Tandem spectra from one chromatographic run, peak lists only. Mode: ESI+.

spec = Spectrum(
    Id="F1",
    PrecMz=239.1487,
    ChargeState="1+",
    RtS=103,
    peakList={89.0606: 999, 90.0640: 21, 133.0865: 553, 151.0970: 52, 177.1129: 72, 195.1235: 52, 239.1496: 190}
)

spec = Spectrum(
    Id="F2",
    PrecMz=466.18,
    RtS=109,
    peakList={89.0594: 48, 133.0864: 47, 337.0244: 135, 393.0873: 999, 394.0910: 88, 449.1504: 907, 450.1538: 104, 450.2758: 24, 458.7893: 62, 466.1779: 54}
)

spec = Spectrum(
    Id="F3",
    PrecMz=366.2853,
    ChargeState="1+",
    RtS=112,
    peakList={57.0710: 164, 71.0866: 271, 85.1021: 294, 87.0450: 175, 103.0398: 427, 147.1021: 275, 163.0970: 669, 191.0920: 273, 209.1027: 759, 349.2596: 999}
)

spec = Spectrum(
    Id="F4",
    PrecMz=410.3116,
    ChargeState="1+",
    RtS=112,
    peakList={71.0866: 217, 85.1021: 258, 89.0606: 157, 103.0398: 574, 103.0761: 444, 133.0865: 186, 207.1234: 231, 253.1290: 352, 393.2854: 999, 410.3125: 340}
)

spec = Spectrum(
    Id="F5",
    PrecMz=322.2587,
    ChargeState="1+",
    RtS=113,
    peakList={57.0710: 306, 71.0866: 463, 85.1022: 549, 87.0450: 282, 103.0398: 653, 103.0762: 680, 119.0710: 641, 147.0658: 609, 165.0764: 999, 305.2333: 798}
)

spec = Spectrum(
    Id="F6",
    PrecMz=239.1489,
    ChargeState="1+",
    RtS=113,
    peakList={89.0606: 999, 90.0638: 25, 107.0712: 20, 133.0865: 590, 134.0899: 24, 151.0971: 53, 177.1128: 67, 195.1231: 53, 239.1495: 194}
)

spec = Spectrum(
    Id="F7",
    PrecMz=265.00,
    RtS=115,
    peakList={87.0451: 26, 223.9776: 460, 237.9923: 25, 241.9882: 999, 256.0040: 319}
)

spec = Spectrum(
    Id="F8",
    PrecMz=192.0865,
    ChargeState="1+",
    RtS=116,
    peakList={87.0449: 24, 102.0557: 999, 103.0398: 46, 103.0590: 26, 114.0556: 29, 132.0661: 230, 146.0817: 32, 160.0611: 20, 174.0768: 38, 192.0873: 206}
)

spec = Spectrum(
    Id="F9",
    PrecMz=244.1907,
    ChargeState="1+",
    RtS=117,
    peakList={87.0449: 40, 95.0612: 31, 104.0713: 70, 123.1174: 16, 141.0912: 14, 144.1024: 237, 169.0863: 38, 181.0982: 24, 226.1806: 17, 244.1915: 999}
)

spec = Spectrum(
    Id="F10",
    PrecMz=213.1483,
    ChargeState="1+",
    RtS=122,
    peakList={67.0553: 608, 81.0708: 999, 83.0864: 322, 93.0707: 558, 107.0863: 362, 133.1017: 383, 135.1174: 376, 149.1330: 979, 159.1174: 408, 195.1385: 405}
)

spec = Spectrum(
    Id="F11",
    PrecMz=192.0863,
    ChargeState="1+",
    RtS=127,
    peakList={102.0557: 999, 103.0397: 43, 103.0589: 27, 114.0557: 22, 132.0660: 224, 146.0817: 31, 174.0769: 34, 192.0873: 207}
)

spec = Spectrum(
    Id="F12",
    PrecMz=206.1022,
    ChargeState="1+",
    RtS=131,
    peakList={84.0453: 74, 86.0609: 81, 88.0402: 183, 102.0557: 999, 116.0713: 582, 146.0817: 177, 162.0767: 668, 174.0768: 133, 188.0924: 142, 206.1031: 847}
)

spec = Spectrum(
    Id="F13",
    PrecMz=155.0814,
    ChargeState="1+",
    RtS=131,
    peakList={67.0553: 74, 86.0610: 81, 95.0612: 211, 96.0453: 108, 109.1018: 48, 113.0717: 112, 124.0400: 45, 136.0762: 59, 138.0793: 222, 155.0820: 999}
)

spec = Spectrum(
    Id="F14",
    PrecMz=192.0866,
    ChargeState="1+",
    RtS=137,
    peakList={87.0448: 21, 102.0558: 999, 103.0398: 42, 103.0590: 30, 114.0556: 20, 132.0661: 227, 146.0819: 35, 174.0770: 36, 192.0874: 206}
)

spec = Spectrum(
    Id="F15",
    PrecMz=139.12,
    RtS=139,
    peakList={57.0709: 32, 83.0613: 999, 84.0644: 31, 93.0706: 29, 113.0466: 48, 122.0607: 32, 139.1233: 568}
)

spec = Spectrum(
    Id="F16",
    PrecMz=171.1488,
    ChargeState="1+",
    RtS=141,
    peakList={70.0661: 107, 72.0454: 215, 83.0864: 89, 88.0765: 260, 89.0718: 470, 111.0447: 79, 139.0869: 110, 140.1074: 139, 154.1229: 68, 171.1495: 999}
)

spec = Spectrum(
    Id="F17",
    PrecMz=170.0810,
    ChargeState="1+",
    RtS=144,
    peakList={82.0660: 50, 88.0765: 53, 89.0717: 57, 111.0559: 71, 128.0711: 85, 134.0604: 55, 138.0552: 44, 152.0710: 999, 153.0751: 65, 170.0815: 371}
)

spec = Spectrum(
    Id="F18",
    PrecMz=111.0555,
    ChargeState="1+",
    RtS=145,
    peakList={56.0506: 30, 69.0458: 23, 70.0409: 18, 70.0661: 53, 82.0534: 39, 82.0661: 19, 83.0613: 231, 84.0452: 15, 93.0455: 68, 111.0559: 999}
)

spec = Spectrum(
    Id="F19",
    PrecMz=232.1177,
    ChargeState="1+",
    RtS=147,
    peakList={81.0456: 66, 84.0453: 757, 114.0555: 247, 126.0555: 999, 127.0589: 45, 138.0552: 53, 156.0658: 55, 174.0766: 876, 175.0801: 52, 232.1187: 510}
)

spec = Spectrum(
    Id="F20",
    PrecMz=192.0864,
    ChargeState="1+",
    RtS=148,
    peakList={102.0557: 999, 103.0397: 45, 103.0590: 28, 114.0556: 26, 132.0660: 227, 146.0814: 36, 174.0767: 34, 192.0872: 231}
)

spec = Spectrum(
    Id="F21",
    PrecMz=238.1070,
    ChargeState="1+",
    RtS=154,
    peakList={72.0453: 999, 86.0609: 48, 102.0556: 113, 103.0397: 64, 107.0498: 168, 149.0601: 78, 190.0866: 79, 202.0869: 55, 220.0974: 171, 238.1079: 922}
)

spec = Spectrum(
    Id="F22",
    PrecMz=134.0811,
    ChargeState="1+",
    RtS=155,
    peakList={56.0506: 229, 70.0662: 109, 72.0454: 25, 74.0610: 999, 75.0643: 23, 88.0766: 203, 106.0659: 28, 106.0870: 266, 116.0713: 266, 134.0818: 273}
)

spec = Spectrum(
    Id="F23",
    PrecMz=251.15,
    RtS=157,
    peakList={59.0502: 64, 117.0553: 95, 223.9775: 714, 241.9881: 999}
)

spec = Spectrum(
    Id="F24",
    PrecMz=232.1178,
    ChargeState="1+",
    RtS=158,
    peakList={75.0273: 93, 84.0453: 754, 103.0398: 74, 114.0556: 266, 126.0555: 999, 156.0663: 77, 172.0609: 78, 173.0450: 83, 174.0767: 987, 232.1188: 543}
)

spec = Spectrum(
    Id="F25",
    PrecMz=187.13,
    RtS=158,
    peakList={88.0224: 97, 123.0559: 999, 124.0594: 49, 169.0434: 26, 187.1269: 119}
)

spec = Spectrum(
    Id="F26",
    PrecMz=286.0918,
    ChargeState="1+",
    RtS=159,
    peakList={154.0506: 35, 155.0582: 112, 156.0662: 33, 166.0505: 44, 180.0659: 59, 208.0615: 29, 209.0688: 32, 240.0872: 28, 268.0825: 114, 286.0928: 999}
)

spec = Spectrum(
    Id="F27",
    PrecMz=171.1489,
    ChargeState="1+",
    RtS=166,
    peakList={70.0662: 39, 72.0454: 218, 83.0864: 58, 89.0718: 426, 140.1073: 148, 148.9776: 94, 152.0710: 69, 154.0869: 31, 154.1228: 58, 171.1498: 999}
)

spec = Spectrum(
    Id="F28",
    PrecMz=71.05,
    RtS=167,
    peakList={53.0034: 200, 53.0396: 42, 53.9983: 8, 54.0349: 38, 55.0190: 45, 71.0501: 999}
)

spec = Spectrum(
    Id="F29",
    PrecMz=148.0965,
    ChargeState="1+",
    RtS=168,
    peakList={86.0610: 27, 87.0450: 246, 88.0765: 32, 112.0764: 30, 120.0662: 23, 121.0289: 79, 123.9649: 43, 130.0868: 999, 131.0904: 55, 148.0973: 358}
)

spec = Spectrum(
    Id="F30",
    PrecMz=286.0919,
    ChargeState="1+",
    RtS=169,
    peakList={154.0504: 145, 155.0584: 93, 166.0504: 441, 180.0660: 175, 184.1702: 82, 232.0612: 103, 250.0718: 192, 268.0822: 862, 269.0854: 77, 286.0928: 999}
)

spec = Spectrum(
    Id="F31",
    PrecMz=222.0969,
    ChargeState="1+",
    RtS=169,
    peakList={60.0454: 94, 102.0557: 496, 103.0396: 85, 130.0506: 89, 132.0660: 449, 144.0660: 335, 149.0235: 98, 162.0767: 518, 204.0873: 321, 222.0976: 999}
)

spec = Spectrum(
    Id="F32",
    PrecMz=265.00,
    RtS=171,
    peakList={120.0811: 27, 196.9671: 20, 219.1748: 29, 223.9774: 433, 237.9913: 21, 241.9881: 999, 256.0039: 332}
)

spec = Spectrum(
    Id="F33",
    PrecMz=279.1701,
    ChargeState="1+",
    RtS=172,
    peakList={57.0710: 115, 86.0973: 999, 120.0813: 846, 121.0848: 37, 132.1020: 44, 149.0238: 888, 150.0271: 52, 166.0868: 111, 233.1659: 53, 279.1710: 304}
)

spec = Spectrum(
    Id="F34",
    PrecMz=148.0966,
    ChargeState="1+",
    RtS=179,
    peakList={60.0455: 24, 87.0450: 304, 88.0766: 34, 112.0765: 36, 120.0666: 33, 121.0290: 90, 123.9651: 40, 130.0869: 999, 131.0905: 46, 148.0974: 374}
)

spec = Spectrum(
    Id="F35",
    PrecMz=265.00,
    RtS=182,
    peakList={72.0819: 21, 120.0811: 21, 219.1752: 26, 223.9775: 420, 241.9882: 999, 256.0038: 324}
)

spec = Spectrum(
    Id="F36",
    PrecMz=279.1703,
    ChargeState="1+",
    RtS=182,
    peakList={57.0710: 87, 86.0974: 999, 120.0814: 927, 132.1023: 35, 149.0239: 790, 150.0271: 40, 166.0868: 135, 233.1659: 49, 256.0042: 35, 279.1713: 314}
)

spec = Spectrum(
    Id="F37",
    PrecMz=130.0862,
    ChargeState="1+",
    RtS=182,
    peakList={57.0709: 55, 74.0975: 88, 84.0455: 27, 85.0532: 80, 86.0609: 39, 87.0450: 118, 88.0766: 29, 100.0765: 32, 112.0764: 145, 130.0868: 999}
)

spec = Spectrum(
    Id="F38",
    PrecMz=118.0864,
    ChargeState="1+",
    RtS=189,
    peakList={55.0190: 41, 58.0662: 77, 59.0741: 31, 70.0662: 114, 72.0818: 83, 100.0765: 999, 101.0797: 40, 118.0869: 901}
)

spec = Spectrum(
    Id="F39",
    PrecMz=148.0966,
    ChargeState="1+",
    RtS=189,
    peakList={85.0530: 22, 87.0450: 207, 88.0766: 35, 112.0765: 30, 120.0663: 33, 121.0291: 58, 123.9650: 32, 130.0868: 999, 131.0904: 45, 148.0973: 344}
)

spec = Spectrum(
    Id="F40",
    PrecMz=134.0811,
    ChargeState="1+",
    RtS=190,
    peakList={70.0661: 23, 73.0294: 220, 73.0657: 10, 74.0611: 12, 79.0553: 8, 88.0224: 8, 88.0765: 10, 106.0656: 8, 116.0712: 128, 134.0817: 999}
)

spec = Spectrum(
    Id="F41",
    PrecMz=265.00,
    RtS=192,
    peakList={72.0818: 36, 120.0814: 265, 223.9777: 427, 241.9883: 999, 256.0039: 315}
)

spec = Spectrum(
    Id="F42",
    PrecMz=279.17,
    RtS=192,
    peakList={57.0710: 128, 86.0974: 621, 120.0814: 344, 149.0239: 999, 150.0275: 46, 166.0868: 93, 184.1706: 32, 205.0860: 35, 256.0040: 41, 279.1708: 215}
)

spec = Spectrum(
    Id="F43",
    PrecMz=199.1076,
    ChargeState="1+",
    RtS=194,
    peakList={69.0710: 41, 74.0974: 348, 100.0765: 111, 111.1177: 52, 135.0558: 42, 142.1233: 89, 142.1596: 52, 175.9860: 20, 181.0983: 39, 199.1084: 999}
)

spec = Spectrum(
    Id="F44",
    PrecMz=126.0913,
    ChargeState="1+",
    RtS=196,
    peakList={60.0455: 43, 67.0552: 95, 68.0505: 55, 81.0708: 31, 83.0613: 85, 84.0817: 389, 108.0813: 59, 109.0655: 69, 111.0212: 54, 126.0919: 999}
)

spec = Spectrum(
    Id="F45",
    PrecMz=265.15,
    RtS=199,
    peakList={72.0817: 49, 118.0868: 22, 120.0813: 695, 121.0845: 32, 219.1499: 53, 223.9773: 468, 237.9941: 24, 241.9879: 999, 256.0038: 353}
)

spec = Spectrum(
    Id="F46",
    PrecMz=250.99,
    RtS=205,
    peakList={117.0552: 81, 136.0622: 999, 223.9774: 369, 241.9881: 427, 250.9884: 805}
)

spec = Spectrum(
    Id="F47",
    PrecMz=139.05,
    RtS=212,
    peakList={113.0466: 24, 120.0451: 34, 121.0403: 999, 122.0438: 54, 139.0507: 91}
)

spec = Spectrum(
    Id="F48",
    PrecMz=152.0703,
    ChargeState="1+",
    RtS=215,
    peakList={58.0662: 77, 59.0741: 85, 89.0607: 69, 109.0657: 35, 134.0606: 843, 135.0640: 48, 152.0709: 999}
)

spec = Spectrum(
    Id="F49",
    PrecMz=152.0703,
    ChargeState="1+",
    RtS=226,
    peakList={58.0661: 55, 59.0741: 66, 89.0607: 53, 91.0550: 24, 95.0612: 28, 107.0496: 27, 133.0529: 21, 134.0606: 710, 135.0639: 47, 152.0710: 999}
)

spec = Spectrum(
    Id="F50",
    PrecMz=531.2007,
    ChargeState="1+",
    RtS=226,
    peakList={112.0875: 33, 141.1139: 999, 142.1184: 34, 391.0951: 457, 392.0973: 21, 461.1489: 33, 531.2020: 207}
)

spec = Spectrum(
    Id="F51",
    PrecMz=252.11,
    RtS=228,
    peakList={103.0396: 71, 136.0622: 462, 137.0460: 45, 192.0873: 46, 216.0870: 92, 222.0980: 73, 223.9773: 449, 241.9880: 999, 242.9909: 62, 252.1081: 325}
)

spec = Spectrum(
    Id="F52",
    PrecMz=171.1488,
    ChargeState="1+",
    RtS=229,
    peakList={72.0454: 202, 83.0864: 53, 89.0718: 442, 101.0604: 22, 111.0447: 33, 139.0397: 39, 139.0872: 23, 153.0665: 21, 154.1230: 36, 171.1498: 999}
)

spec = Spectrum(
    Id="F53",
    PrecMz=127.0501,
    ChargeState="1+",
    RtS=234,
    peakList={54.0351: 7, 58.0663: 13, 69.0093: 7, 81.0456: 7, 85.0769: 17, 99.0814: 20, 100.0766: 8, 109.0767: 21, 110.0846: 8, 127.0508: 999}
)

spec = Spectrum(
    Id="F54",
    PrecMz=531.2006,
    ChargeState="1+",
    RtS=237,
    peakList={98.0721: 21, 112.0876: 27, 141.1139: 999, 142.1179: 30, 391.0952: 435, 392.0984: 21, 461.1483: 23, 531.2021: 198}
)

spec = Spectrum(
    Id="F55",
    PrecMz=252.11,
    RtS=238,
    peakList={103.0396: 72, 136.0622: 275, 162.0767: 55, 192.0872: 52, 216.0872: 130, 222.0978: 80, 223.9774: 434, 241.9881: 999, 242.9907: 51, 252.1081: 380}
)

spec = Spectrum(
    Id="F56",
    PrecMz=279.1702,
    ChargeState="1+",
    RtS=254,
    peakList={57.0710: 66, 86.0973: 999, 87.1005: 28, 120.0812: 51, 149.0239: 535, 150.0275: 24, 166.0868: 120, 256.0041: 21, 279.1707: 160}
)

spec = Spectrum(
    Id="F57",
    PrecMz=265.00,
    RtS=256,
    peakList={72.0818: 171, 120.0812: 45, 166.0866: 46, 223.9774: 422, 241.9881: 999, 256.0038: 288}
)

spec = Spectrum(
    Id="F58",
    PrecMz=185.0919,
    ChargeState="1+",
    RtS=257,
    peakList={102.0920: 465, 103.0953: 40, 137.0714: 26, 139.0871: 17, 167.0821: 43, 185.0925: 999}
)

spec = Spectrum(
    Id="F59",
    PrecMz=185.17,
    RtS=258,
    peakList={102.0921: 999, 103.0954: 117, 121.0766: 22, 137.0714: 54, 139.0868: 33, 167.0821: 93, 185.1737: 113}
)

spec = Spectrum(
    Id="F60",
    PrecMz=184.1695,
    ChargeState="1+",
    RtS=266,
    peakList={102.0922: 999, 103.0954: 28, 184.1704: 358}
)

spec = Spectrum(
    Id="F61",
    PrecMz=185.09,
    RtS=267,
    peakList={102.0922: 999, 103.0954: 95, 185.0928: 187}
)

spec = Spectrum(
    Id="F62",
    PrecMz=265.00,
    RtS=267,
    peakList={72.0818: 272, 100.0765: 30, 120.0812: 28, 136.0625: 44, 166.0866: 70, 223.9776: 471, 241.9883: 999, 256.0040: 327}
)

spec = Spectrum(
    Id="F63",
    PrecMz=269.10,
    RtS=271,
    peakList={136.0623: 999, 137.0670: 79}
)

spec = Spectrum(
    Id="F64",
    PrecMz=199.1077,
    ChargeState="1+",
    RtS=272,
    peakList={69.0709: 35, 74.0974: 250, 86.0973: 17, 100.0765: 86, 111.1176: 29, 112.0765: 30, 141.1029: 38, 142.1595: 42, 181.0980: 27, 199.1085: 999}
)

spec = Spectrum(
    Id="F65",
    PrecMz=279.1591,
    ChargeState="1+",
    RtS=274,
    peakList={57.0710: 136, 86.0974: 348, 120.0814: 34, 149.0239: 999, 150.0275: 53, 166.0869: 40, 167.0345: 30, 202.1808: 37, 205.0863: 32, 256.0036: 27}
)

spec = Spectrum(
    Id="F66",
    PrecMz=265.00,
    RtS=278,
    peakList={55.0554: 21, 72.0818: 647, 120.0816: 44, 136.0624: 26, 166.0868: 168, 196.9666: 21, 223.9776: 432, 241.9883: 999, 256.0038: 315}
)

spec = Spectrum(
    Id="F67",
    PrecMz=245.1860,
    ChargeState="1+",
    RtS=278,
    peakList={86.0973: 999, 87.1006: 32, 132.1026: 44, 199.1811: 22, 245.1868: 135}
)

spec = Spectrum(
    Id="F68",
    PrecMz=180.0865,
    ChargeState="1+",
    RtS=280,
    peakList={60.0455: 215, 69.0345: 183, 88.0402: 82, 102.0558: 345, 120.0662: 999, 123.0923: 97, 133.0322: 68, 162.0770: 141, 163.0428: 66, 180.0871: 742}
)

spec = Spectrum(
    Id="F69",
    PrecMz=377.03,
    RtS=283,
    peakList={127.0508: 999, 128.0544: 24, 243.0885: 42, 250.9886: 302, 350.0213: 25}
)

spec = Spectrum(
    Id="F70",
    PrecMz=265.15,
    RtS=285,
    peakList={55.0554: 26, 72.0818: 999, 73.0851: 27, 120.0812: 41, 166.0868: 221, 219.1507: 29, 223.9774: 249, 241.9881: 601, 256.0038: 205}
)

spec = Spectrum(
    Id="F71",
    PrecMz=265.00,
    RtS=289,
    peakList={55.0553: 27, 72.0818: 999, 120.0815: 41, 166.0868: 233, 223.9773: 179, 241.9881: 431, 256.0038: 142}
)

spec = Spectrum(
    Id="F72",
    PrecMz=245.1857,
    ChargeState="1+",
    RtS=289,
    peakList={86.0973: 999, 87.1004: 31, 113.0352: 343, 132.1024: 36, 199.1814: 28, 202.1344: 31, 229.1442: 24, 245.1864: 137}
)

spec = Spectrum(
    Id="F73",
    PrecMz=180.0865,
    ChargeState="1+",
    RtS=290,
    peakList={60.0455: 234, 84.0454: 49, 88.0402: 88, 102.0557: 331, 103.0396: 46, 120.0661: 999, 126.0555: 35, 148.0609: 74, 162.0766: 164, 180.0871: 799}
)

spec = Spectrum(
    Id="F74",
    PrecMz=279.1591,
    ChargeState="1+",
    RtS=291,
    peakList={57.0710: 121, 86.0973: 146, 149.0238: 999, 150.0271: 51, 167.0346: 26, 205.0867: 26}
)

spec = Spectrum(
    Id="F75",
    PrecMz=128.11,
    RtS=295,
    peakList={69.0094: 79, 69.0709: 53, 70.0662: 93, 81.0456: 51, 83.0865: 42, 99.0812: 44, 109.0766: 88, 128.1075: 999}
)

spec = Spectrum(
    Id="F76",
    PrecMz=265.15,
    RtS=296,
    peakList={55.0553: 29, 72.0817: 999, 73.0850: 24, 120.0813: 37, 166.0867: 243, 223.9774: 107, 241.9882: 250, 256.0036: 79}
)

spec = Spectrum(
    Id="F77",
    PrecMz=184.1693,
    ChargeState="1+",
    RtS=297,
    peakList={102.0921: 999, 103.0954: 29, 128.1075: 271, 184.1701: 454}
)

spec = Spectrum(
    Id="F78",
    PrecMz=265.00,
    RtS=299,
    peakList={72.0818: 999, 120.0813: 39, 166.0868: 241, 223.9775: 108, 241.9881: 240, 256.0038: 72}
)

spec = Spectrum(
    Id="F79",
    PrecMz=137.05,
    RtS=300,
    peakList={91.0549: 11, 95.0863: 5, 119.0359: 12, 137.0463: 999}
)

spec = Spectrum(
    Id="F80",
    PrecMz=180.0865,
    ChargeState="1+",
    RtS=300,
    peakList={60.0455: 231, 84.0453: 63, 88.0402: 96, 102.0557: 368, 103.0398: 48, 120.0661: 999, 126.0555: 42, 148.0611: 64, 162.0765: 167, 180.0872: 759}
)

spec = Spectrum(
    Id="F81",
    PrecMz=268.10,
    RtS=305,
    peakList={98.9850: 31, 103.0397: 32, 136.0623: 999, 137.0658: 32, 250.9886: 111}
)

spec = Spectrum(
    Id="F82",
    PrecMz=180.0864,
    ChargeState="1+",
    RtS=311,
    peakList={60.0455: 244, 84.0453: 56, 88.0402: 114, 102.0557: 364, 103.0397: 41, 120.0661: 999, 126.0555: 33, 148.0609: 65, 162.0765: 165, 180.0871: 756}
)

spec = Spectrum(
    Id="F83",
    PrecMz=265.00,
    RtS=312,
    peakList={72.0818: 945, 120.0814: 49, 148.0482: 101, 166.0868: 245, 223.9775: 441, 241.9881: 999, 256.0036: 334}
)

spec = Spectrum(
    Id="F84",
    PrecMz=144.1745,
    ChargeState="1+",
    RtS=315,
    peakList={57.0710: 137, 62.9301: 83, 71.0865: 165, 85.0293: 26, 103.9564: 69, 121.9668: 999, 144.1752: 306}
)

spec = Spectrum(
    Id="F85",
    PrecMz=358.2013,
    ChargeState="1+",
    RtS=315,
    peakList={86.0975: 45, 118.0868: 44, 161.0964: 114, 191.1072: 999, 192.1099: 58, 200.1395: 103, 228.1349: 66, 330.9204: 23, 341.1815: 38, 358.2027: 455}
)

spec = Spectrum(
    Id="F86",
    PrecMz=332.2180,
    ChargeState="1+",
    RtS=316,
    peakList={83.0613: 999, 86.0973: 890, 98.9851: 133, 173.1290: 834, 185.1652: 388, 199.1808: 492, 201.1239: 635, 213.1603: 303, 219.1342: 155, 227.1761: 438}
)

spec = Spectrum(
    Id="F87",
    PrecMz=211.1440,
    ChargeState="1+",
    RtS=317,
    peakList={117.0552: 12, 165.1395: 10, 193.1342: 346, 194.1376: 26, 211.1447: 999}
)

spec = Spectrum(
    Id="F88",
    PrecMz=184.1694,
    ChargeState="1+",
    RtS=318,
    peakList={58.0662: 30, 72.0454: 83, 83.0500: 37, 101.0605: 70, 102.0921: 445, 104.1076: 79, 128.1075: 999, 129.1113: 45, 165.0580: 31, 184.1702: 383}
)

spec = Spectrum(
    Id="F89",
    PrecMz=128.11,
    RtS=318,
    peakList={82.0535: 196, 83.0613: 48, 109.0767: 25, 111.0560: 999, 128.1076: 131}
)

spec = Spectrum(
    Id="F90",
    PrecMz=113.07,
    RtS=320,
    peakList={68.0505: 32, 69.0708: 25, 79.0553: 37, 95.0612: 999, 96.0644: 47, 96.0815: 31, 113.0717: 309}
)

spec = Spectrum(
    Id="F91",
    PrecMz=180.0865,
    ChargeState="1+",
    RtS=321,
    peakList={60.0455: 243, 84.0453: 47, 88.0402: 122, 102.0557: 375, 103.0398: 47, 120.0662: 999, 126.0556: 43, 148.0607: 77, 162.0766: 168, 180.0872: 764}
)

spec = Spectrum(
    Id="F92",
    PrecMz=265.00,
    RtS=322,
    peakList={72.0818: 216, 166.0867: 63, 223.9775: 444, 241.9882: 999, 256.0038: 336}
)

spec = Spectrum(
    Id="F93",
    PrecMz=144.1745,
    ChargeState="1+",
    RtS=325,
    peakList={57.0710: 150, 62.9301: 97, 71.0866: 161, 84.0818: 23, 85.0295: 32, 103.9564: 79, 121.9668: 999, 144.1751: 316}
)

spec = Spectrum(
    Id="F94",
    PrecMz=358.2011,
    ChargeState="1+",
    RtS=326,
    peakList={86.0975: 34, 135.0813: 46, 161.0963: 162, 191.1073: 999, 192.1112: 52, 200.1405: 69, 228.1346: 58, 358.2030: 436}
)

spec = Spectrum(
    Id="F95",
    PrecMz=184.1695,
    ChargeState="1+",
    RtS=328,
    peakList={72.0454: 77, 102.0921: 137, 104.1077: 24, 128.1075: 999, 129.1111: 50, 184.1702: 203}
)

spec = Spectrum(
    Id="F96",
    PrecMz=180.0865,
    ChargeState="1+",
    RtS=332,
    peakList={60.0455: 263, 84.0453: 60, 88.0402: 108, 102.0557: 396, 103.0398: 41, 120.0661: 999, 126.0555: 45, 148.0609: 75, 162.0766: 180, 180.0872: 760}
)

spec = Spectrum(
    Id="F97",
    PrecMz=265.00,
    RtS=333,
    peakList={72.0818: 63, 223.9774: 432, 241.9881: 999, 256.0038: 325}
)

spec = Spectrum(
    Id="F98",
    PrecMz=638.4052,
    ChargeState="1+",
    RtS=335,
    peakList={134.0605: 692, 135.0641: 28, 152.0710: 900, 153.0742: 29, 205.1606: 22, 223.1694: 18, 451.3195: 22, 469.3315: 30, 638.4066: 999}
)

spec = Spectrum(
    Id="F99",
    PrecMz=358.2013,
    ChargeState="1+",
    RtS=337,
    peakList={121.0654: 104, 135.0808: 45, 161.0966: 137, 191.1072: 999, 192.1105: 75, 200.1393: 43, 228.1362: 35, 240.2331: 60, 341.1233: 45, 358.2040: 422}
)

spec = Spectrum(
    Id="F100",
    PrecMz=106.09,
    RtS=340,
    peakList={58.0663: 727, 59.0696: 15, 62.0612: 16, 88.0767: 86, 89.0845: 123, 106.0871: 999}
)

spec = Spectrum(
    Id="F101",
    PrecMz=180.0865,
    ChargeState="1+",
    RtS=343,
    peakList={60.0455: 247, 84.0453: 46, 88.0402: 116, 102.0557: 371, 103.0396: 46, 107.0499: 78, 120.0661: 999, 148.0611: 67, 162.0766: 180, 180.0873: 747}
)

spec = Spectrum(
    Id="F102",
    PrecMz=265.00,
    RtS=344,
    peakList={72.0818: 27, 223.9776: 559, 237.9928: 24, 241.9882: 999, 256.0039: 340}
)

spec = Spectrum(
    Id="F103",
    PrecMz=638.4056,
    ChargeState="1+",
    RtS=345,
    peakList={134.0606: 691, 135.0640: 29, 152.0711: 887, 153.0747: 36, 205.1595: 23, 223.1702: 19, 423.3278: 20, 451.3217: 23, 469.3331: 29, 638.4070: 999}
)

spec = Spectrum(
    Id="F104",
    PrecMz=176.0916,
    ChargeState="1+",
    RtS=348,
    peakList={65.0066: 52, 87.0450: 598, 90.0558: 176, 98.0609: 999, 99.0642: 38, 116.0714: 92, 126.0555: 476, 149.0239: 270, 158.0818: 168, 176.0928: 332}
)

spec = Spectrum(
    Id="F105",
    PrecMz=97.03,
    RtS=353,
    peakList={53.0033: 35, 69.0345: 166, 70.0662: 63, 71.0137: 9, 97.0293: 999}
)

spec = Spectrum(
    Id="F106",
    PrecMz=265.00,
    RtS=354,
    peakList={72.0818: 25, 185.1741: 23, 223.9776: 523, 237.9928: 20, 241.9883: 999, 256.0039: 344}
)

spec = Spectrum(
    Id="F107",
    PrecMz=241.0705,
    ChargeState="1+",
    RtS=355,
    peakList={69.0346: 820, 73.0295: 86, 81.0346: 141, 85.0294: 96, 97.0293: 999, 99.0449: 81, 109.0293: 94, 127.0396: 229, 213.9938: 72, 241.0705: 264}
)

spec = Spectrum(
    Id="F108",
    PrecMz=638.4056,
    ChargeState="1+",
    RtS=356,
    peakList={134.0605: 591, 135.0639: 20, 152.0711: 798, 153.0746: 28, 205.1593: 21, 223.1699: 19, 451.3224: 20, 469.3331: 26, 638.4070: 999}
)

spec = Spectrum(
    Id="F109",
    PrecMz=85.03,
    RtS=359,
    peakList={55.0190: 45, 56.0506: 15, 57.0346: 188, 85.0293: 999}
)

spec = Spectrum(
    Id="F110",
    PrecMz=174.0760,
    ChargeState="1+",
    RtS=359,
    peakList={57.0345: 72, 61.0295: 56, 84.0453: 999, 85.0293: 165, 91.0398: 84, 96.0452: 64, 115.0397: 117, 137.0713: 96, 156.0660: 344, 174.0768: 844}
)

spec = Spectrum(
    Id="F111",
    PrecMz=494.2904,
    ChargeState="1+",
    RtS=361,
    peakList={134.0605: 792, 135.0640: 36, 141.1140: 22, 152.0710: 999, 153.0747: 35, 307.2065: 31, 325.2176: 40, 343.2285: 21, 353.9350: 23, 494.2919: 917}
)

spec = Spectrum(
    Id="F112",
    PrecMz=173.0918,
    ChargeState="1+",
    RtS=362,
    peakList={57.0346: 56, 84.0452: 551, 85.0293: 97, 91.0397: 49, 96.0451: 53, 115.0395: 53, 137.0712: 162, 155.0817: 48, 156.0658: 511, 173.0927: 999}
)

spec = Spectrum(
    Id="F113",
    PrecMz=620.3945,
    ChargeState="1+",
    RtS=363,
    peakList={134.0605: 836, 135.0638: 34, 147.1173: 27, 152.0710: 999, 153.0744: 42, 205.1592: 44, 405.3162: 21, 433.3112: 22, 451.3225: 33, 620.3961: 983}
)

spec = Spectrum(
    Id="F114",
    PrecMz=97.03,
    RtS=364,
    peakList={53.0033: 27, 69.0345: 160, 70.0661: 53, 71.0138: 8, 97.0292: 999}
)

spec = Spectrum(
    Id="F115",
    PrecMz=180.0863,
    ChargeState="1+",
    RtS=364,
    peakList={60.0455: 250, 84.0453: 49, 88.0402: 103, 102.0557: 391, 103.0397: 54, 107.0499: 73, 120.0661: 999, 148.0608: 65, 162.0766: 188, 180.0873: 750}
)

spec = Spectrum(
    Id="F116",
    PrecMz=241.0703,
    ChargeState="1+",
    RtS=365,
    peakList={69.0345: 757, 73.0294: 104, 81.0344: 140, 85.0293: 73, 97.0292: 999, 99.0449: 88, 109.0291: 89, 127.0395: 218, 204.1136: 50, 241.0710: 235}
)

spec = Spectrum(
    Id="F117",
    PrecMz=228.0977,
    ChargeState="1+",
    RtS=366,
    peakList={86.0973: 60, 112.0512: 999, 113.0545: 22, 116.0713: 119, 142.0869: 22, 170.0815: 27}
)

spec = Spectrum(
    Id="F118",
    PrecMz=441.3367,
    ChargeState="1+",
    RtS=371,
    peakList={175.1486: 91, 187.1488: 98, 199.1488: 140, 203.1438: 182, 205.1595: 161, 223.1698: 151, 405.3167: 110, 423.3274: 917, 424.3308: 138, 441.3380: 999}
)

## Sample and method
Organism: Avena barbata
Acquired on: Q Exactive
Preparation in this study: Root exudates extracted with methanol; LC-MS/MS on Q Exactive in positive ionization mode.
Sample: method: positive mode, MS/MS, Q Exactive; time: 3 weeks; extract: methanol; material: root exudate; setting: hydroponic culture
Title: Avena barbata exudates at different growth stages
